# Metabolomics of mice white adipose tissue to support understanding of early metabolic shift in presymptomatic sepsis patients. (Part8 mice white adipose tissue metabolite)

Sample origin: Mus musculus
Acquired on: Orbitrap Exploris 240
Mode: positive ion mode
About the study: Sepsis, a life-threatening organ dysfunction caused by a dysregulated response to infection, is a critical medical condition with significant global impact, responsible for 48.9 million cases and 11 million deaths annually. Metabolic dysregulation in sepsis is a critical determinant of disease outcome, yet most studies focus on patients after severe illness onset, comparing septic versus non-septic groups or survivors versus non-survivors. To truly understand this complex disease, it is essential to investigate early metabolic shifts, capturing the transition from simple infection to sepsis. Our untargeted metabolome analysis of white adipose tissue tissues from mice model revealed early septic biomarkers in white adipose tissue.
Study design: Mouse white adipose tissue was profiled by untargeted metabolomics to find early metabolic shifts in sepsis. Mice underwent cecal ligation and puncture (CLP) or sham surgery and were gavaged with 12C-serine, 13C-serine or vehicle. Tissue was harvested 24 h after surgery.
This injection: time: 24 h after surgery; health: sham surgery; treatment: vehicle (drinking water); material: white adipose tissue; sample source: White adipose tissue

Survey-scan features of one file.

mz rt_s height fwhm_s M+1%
99.080 397 8.7e4 4 -
187.096 398 4.4e5 3 -
171.102 398 2.9e5 3 -
153.091 398 1.5e5 3 -
204.123 398 1.2e5 3 -
151.075 398 1.2e5 3 -
209.078 398 1.0e5 3 -
394.754 398 9.9e4 3 -
118.979 398 9.0e4 86 -
236.072 398 7.4e4 48 -
83.086 398 7.1e4 29 -
184.133 398 5.8e4 3 -
358.243 399 1.3e5 2 -
444.807 399 5.7e4 19 -
851.217 400 4.8e5 3 -
226.952 400 2.5e5 4 -
198.160 400 1.9e5 5 -
115.055 401 5.1e5 3 -
189.047 401 5.1e5 3 -
680.975 401 3.5e5 4 -
136.062 401 2.5e5 5 -
130.086 401 2.5e5 17 -
163.031 401 5.3e5 3 -
850.464 401 4.4e5 3 -
165.047 401 4.3e5 3 -
116.063 401 3.6e5 3 -
84.960 401 3.1e5 55 -
724.966 402 2.9e5 5 87
267.180 403 4.4e5 6 -
183.101 403 3.2e5 6 -
143.107 403 2.8e5 24 -
358.244 403 2.2e5 2 -
120.102 403 1.2e5 34 -
483.646 403 3.9e5 7 96
73.065 403 3.4e5 6 -
412.209 403 3.0e5 3 -
887.735 403 2.4e5 3 -
887.485 403 2.3e5 3 124
187.126 403 2.1e5 36 -
74.060 403 1.9e5 36 -
149.117 403 1.2e5 3 -
283.175 403 1.1e5 33 -
393.755 404 4.2e5 4 39
394.754 404 1.7e5 4 -
129.091 404 1.3e5 3 -
83.085 404 1.1e5 12 -
115.037 404 1.1e5 32 -
121.101 404 9.4e4 11 -
710.390 404 8.2e4 3 -
205.084 404 7.5e4 9 -
149.096 404 7.2e4 11 -
248.113 404 7.0e4 3 -
298.877 404 6.7e4 10 -
90.055 404 5.5e4 9 -
578.338 405 4.6e5 3 -
306.191 405 4.5e5 3 -
223.154 405 3.0e5 4 -
225.131 405 2.4e5 25 -
194.025 405 1.6e5 3 -
103.075 405 1.2e5 3 -
331.079 405 1.1e5 5 -
262.839 405 1.0e5 4 -
419.316 405 9.8e4 33 -
86.060 405 7.5e4 10 -
132.102 405 6.4e4 10 -
144.102 405 6.4e4 9 -
340.259 405 6.4e5 3 -
206.154 405 5.0e5 3 -
123.117 405 4.2e5 3 -
310.150 405 3.8e5 5 -
209.115 405 3.3e5 4 -
107.085 405 3.1e5 5 -
239.149 405 2.3e5 35 -
271.115 405 1.2e5 3 -
169.133 405 8.5e4 3 -
213.160 405 6.7e4 12 -
131.070 405 5.9e4 11 -
69.070 405 5.4e4 9 -
460.275 406 2.4e5 3 -
199.058 406 7.6e4 11 -
606.314 407 6.0e5 3 73
233.102 407 4.3e5 5 -
117.091 407 2.8e5 6 -
293.123 407 2.5e5 5 -
550.344 407 1.5e5 3 -
99.080 407 7.8e4 11 -
324.165 407 7.5e4 4 -
490.806 407 6.4e4 3 -
113.071 407 5.5e4 9 -
163.112 407 5.3e4 7 -
732.877 407 4.7e5 3 144
215.125 407 3.6e5 5 -
311.686 407 2.6e5 3 -
622.365 407 2.4e5 3 -
402.270 407 1.6e5 3 -
518.983 407 1.4e5 3 -
173.080 407 1.1e5 4 -
267.084 407 1.1e5 2 -
187.096 407 1.0e5 25 -
244.154 407 9.6e4 8 -
117.070 407 9.4e4 6 -
123.055 407 8.7e4 33 -
105.070 407 7.3e4 3 -
193.143 408 5.8e5 6 -
346.324 408 3.9e5 3 66
91.054 408 5.5e4 6 -
88.022 409 2.2e5 3 -
328.233 409 1.8e5 4 -
311.206 409 1.8e5 5 -
698.864 409 1.7e5 3 -
931.482 409 1.3e5 3 -
400.218 409 8.9e4 3 -
139.123 409 7.9e4 3 -
129.052 409 5.6e4 9 -
188.093 409 2.3e5 4 -
127.075 409 1.6e5 10 -
167.070 409 1.0e5 4 -
139.075 409 9.8e4 31 -
283.152 409 6.9e4 5 -
333.699 410 3.1e5 2 -
304.696 410 3.1e5 3 -
342.212 410 2.7e5 3 -
143.070 410 2.7e5 3 -
296.183 410 2.5e5 3 -
504.302 410 2.2e5 3 -
350.218 410 1.8e5 3 -
131.052 410 1.1e5 4 -
594.369 410 8.4e4 3 -
152.107 411 3.0e5 3 -
125.096 411 2.7e5 14 -
202.144 411 2.4e5 4 -
142.123 411 2.3e5 3 -
123.080 411 1.9e5 35 -
135.080 411 1.8e5 3 -
203.128 411 1.3e5 3 -
133.086 411 1.0e5 34 -
803.444 411 9.5e4 3 -
213.112 411 7.6e4 12 -
71.049 411 6.0e4 9 -
199.169 411 5.8e4 9 -
232.154 411 3.4e5 3 -
153.091 411 3.3e5 5 -
211.133 411 2.2e5 9 -
214.144 411 1.9e5 3 -
284.207 411 1.3e5 4 -
757.449 411 1.3e5 3 -
229.143 411 1.1e5 9 -
231.123 411 1.0e5 3 -
159.102 411 9.9e4 3 -
182.118 411 9.2e4 3 -
181.084 411 7.9e4 3 -
226.952 411 6.0e4 7 -
154.123 412 1.5e5 7 -
446.296 412 1.0e5 3 -
238.144 412 8.8e4 3 -
73.969 412 5.9e4 9 -
109.101 413 4.3e5 9 -
364.225 413 3.4e5 3 -
187.133 413 1.8e5 4 -
355.712 413 1.7e5 3 -
210.089 413 1.2e5 4 -
242.115 413 8.2e4 3 -
67.054 413 7.6e4 5 -
93.070 413 7.5e4 11 -
163.039 413 5.4e5 3 -
326.709 413 5.2e5 3 -
149.023 413 3.1e5 3 -
372.259 413 1.9e5 5 -
255.120 413 1.1e5 3 -
287.148 413 1.0e5 30 -
245.150 415 6.0e5 3 -
140.107 415 4.8e5 3 -
241.068 415 4.7e5 3 -
95.085 415 3.9e5 7 -
386.238 415 3.4e5 3 -
283.105 415 2.3e5 3 -
112.112 415 1.5e5 3 -
313.310 415 8.9e4 31 -
89.071 415 7.9e4 33 -
234.134 415 5.8e5 3 -
696.438 415 5.5e5 3 -
348.722 415 5.5e5 3 -
357.236 415 5.1e5 3 -
237.170 415 1.5e5 9 -
156.102 415 9.5e4 9 -
198.185 415 6.3e4 24 -
836.924 416 4.9e5 3 72
239.089 416 3.0e5 4 -
130.159 416 1.9e5 35 -
111.044 416 1.3e5 3 -
89.964 416 7.9e4 24 -
127.112 416 7.5e4 5 -
123.092 416 7.2e4 23 -
114.066 416 6.8e4 25 -
408.252 417 3.7e5 3 -
111.080 417 1.2e5 33 -
83.060 417 1.0e5 34 -
227.175 417 4.8e5 3 -
370.736 417 3.3e5 3 45
740.464 417 3.2e5 3 41
272.197 417 3.0e5 3 -
199.180 417 2.5e5 35 -
87.044 417 2.4e5 4 -
298.163 417 2.4e5 3 -
201.112 417 1.6e5 3 -
416.285 417 1.5e5 3 -
85.065 417 1.1e5 35 -
166.086 417 7.8e4 16 -
243.122 417 7.5e4 11 -
294.179 418 4.1e5 3 -
115.075 418 3.9e5 4 -
182.190 418 3.6e5 3 -
199.095 418 2.0e5 6 -
578.040 418 1.2e5 6 -
177.112 418 1.1e5 3 -
198.149 418 6.7e4 4 -
453.344 419 4.4e5 3 25
933.465 419 3.4e5 2 -
231.135 419 3.3e5 3 -
430.265 419 2.8e5 3 -
933.407 419 2.4e5 3 -
933.346 419 2.4e5 3 -
933.524 419 2.4e5 3 -
933.289 419 2.3e5 3 -
933.227 419 1.5e5 3 -
151.075 419 1.1e5 4 -
236.072 419 9.5e4 32 -
72.044 419 8.4e4 25 -
134.959 419 6.2e4 9 -
73.969 419 5.7e4 9 -
219.063 419 6.0e5 3 -
179.070 419 3.1e5 3 -
281.196 420 1.5e5 7 -
826.936 420 1.3e5 3 -
277.128 421 4.3e5 3 -
299.110 421 2.9e5 3 -
294.155 421 2.5e5 3 -
452.278 421 2.2e5 3 -
763.402 421 1.7e5 3 -
826.766 421 1.4e5 3 -
902.018 421 9.9e4 3 -
155.070 421 9.3e4 3 -
763.632 421 8.5e4 3 -
460.312 421 8.1e4 4 -
219.123 421 5.0e5 3 -
227.212 421 3.4e5 3 -
195.099 421 3.1e5 3 -
252.207 421 2.8e5 3 -
241.105 421 2.1e5 3 -
240.121 421 1.6e5 3 -
197.079 421 1.3e5 3 -
578.374 421 1.3e5 8 -
175.096 421 1.3e5 5 -
117.070 421 1.3e5 3 -
157.086 421 1.2e5 13 -
796.004 421 1.2e5 3 -
535.344 421 1.2e5 7 69
763.557 421 9.7e4 4 -
795.431 421 7.1e4 3 -
203.128 421 6.2e4 4 -
116.107 422 2.7e5 4 -
294.215 422 2.7e5 3 -
779.342 422 2.1e5 2 -
779.244 422 1.9e5 3 -
209.041 422 1.8e5 3 -
818.155 422 1.7e5 3 -
474.291 422 1.6e5 3 -
245.100 422 1.3e5 34 -
97.065 422 1.3e5 35 -
249.170 422 1.0e5 5 -
135.969 422 5.4e4 7 -
212.176 423 3.9e5 3 -
266.223 423 2.7e5 2 -
99.044 423 1.6e5 15 -
231.159 423 1.2e5 5 -
143.118 423 1.1e5 3 -
193.122 423 9.2e4 19 -
251.126 423 6.8e4 5 -
288.922 423 6.5e4 6 -
111.117 423 3.9e5 3 -
69.070 423 3.1e5 3 -
141.091 423 2.5e5 11 -
158.118 423 2.4e5 5 -
213.110 423 2.1e5 4 -
166.123 423 1.7e5 3 -
276.126 423 1.6e5 3 -
116.986 423 1.4e5 35 -
86.096 423 8.2e4 25 -
83.049 423 6.3e4 5 -
271.152 423 6.2e4 3 -
225.148 423 5.8e4 5 -
364.233 424 5.6e5 3 -
221.138 424 1.2e5 4 -
342.249 424 1.1e5 5 -
181.085 424 1.1e5 6 -
271.115 424 1.1e5 8 -
83.085 424 8.4e4 19 -
217.068 424 7.7e4 11 -
453.344 425 4.4e5 3 -
165.091 425 2.2e5 17 -
347.204 425 1.6e5 5 -
163.112 425 5.4e4 7 -
339.228 425 1.7e5 3 -
845.964 426 1.9e5 3 -
769.244 426 1.1e5 3 -
199.133 426 1.0e5 19 -
460.780 426 6.6e4 7 -
209.154 426 5.9e4 6 -
218.139 426 5.8e4 3 -
88.022 427 5.6e5 3 -
263.149 427 2.8e5 3 -
285.131 427 2.3e5 3 -
207.099 427 1.9e5 4 -
87.080 427 1.6e5 35 -
255.121 427 5.8e4 6 -
378.813 427 5.3e4 8 -
245.138 427 3.2e5 3 -
343.136 427 2.0e5 3 -
311.110 427 1.3e5 3 -
386.275 427 1.2e5 5 -
769.428 427 1.1e5 5 -
845.866 427 8.0e4 6 -
280.238 428 5.9e5 3 -
306.155 428 2.7e5 3 -
184.133 428 2.6e5 3 -
564.280 428 2.5e5 3 104
219.099 428 1.5e5 4 -
229.107 428 1.4e5 3 -
149.096 428 1.2e5 11 -
335.134 429 5.6e5 3 -
229.143 429 5.1e5 3 -
301.162 429 3.4e5 3 -
277.141 429 2.6e5 3 -
845.917 429 2.5e5 3 -
164.984 429 1.7e5 36 -
846.167 429 1.6e5 5 -
249.110 429 1.3e5 3 -
136.022 429 1.2e5 34 -
88.112 429 8.4e4 18 -
267.925 429 7.5e4 18 -
177.091 429 6.7e4 7 -
241.141 429 4.8e5 4 -
269.136 429 3.0e5 4 -
128.107 429 2.5e5 4 -
380.192 429 2.0e5 3 -
181.122 429 1.5e5 16 -
119.085 429 1.5e5 10 -
246.170 429 1.2e5 5 -
173.079 429 8.4e4 16 -
86.060 429 8.2e4 15 -
282.883 429 7.1e4 11 -
308.936 429 6.7e4 11 -
169.122 430 3.8e5 6 -
186.149 430 2.9e5 4 -
81.070 430 2.6e5 5 -
168.138 430 2.5e5 5 -
137.096 430 2.0e5 9 -
172.152 430 1.3e5 34 -
187.133 430 1.2e5 7 -
102.091 430 9.8e4 32 -
90.091 430 8.9e4 32 -
146.118 430 8.5e4 17 -
255.232 430 6.9e4 15 -
223.130 431 5.9e5 5 -
321.131 431 5.4e5 3 -
107.085 431 5.2e5 6 -
191.104 431 3.2e5 5 -
163.075 431 2.6e5 4 -
149.023 431 1.9e5 9 -
113.096 431 1.6e5 15 -
135.080 431 1.2e5 7 -
141.102 431 1.1e5 34 -
300.202 431 8.1e4 5 -
599.380 431 6.3e5 3 64
190.077 431 6.7e4 3 -
621.393 432 3.9e5 3 71
111.092 432 1.9e5 35 -
173.961 432 1.2e5 33 -
255.122 432 8.8e4 5 -
228.149 433 3.4e5 3 -
197.117 433 1.3e5 19 -
121.101 433 1.1e5 20 -
203.080 433 9.4e4 5 -
129.053 433 6.4e4 3 -
298.877 433 6.2e4 5 -
273.167 433 6.1e5 5 -
643.406 433 4.1e5 3 50
117.091 433 3.5e5 5 -
434.275 433 2.7e5 3 -
207.159 433 2.5e5 6 -
215.127 433 1.6e5 10 -
354.285 433 1.5e5 35 -
175.133 433 1.2e5 5 -
99.080 433 1.2e5 5 -
139.112 433 1.2e5 17 -
163.112 433 9.7e4 5 -
278.888 433 9.2e4 33 -
290.160 433 7.7e4 4 -
168.919 433 7.3e4 5 -
101.060 434 3.9e5 5 -
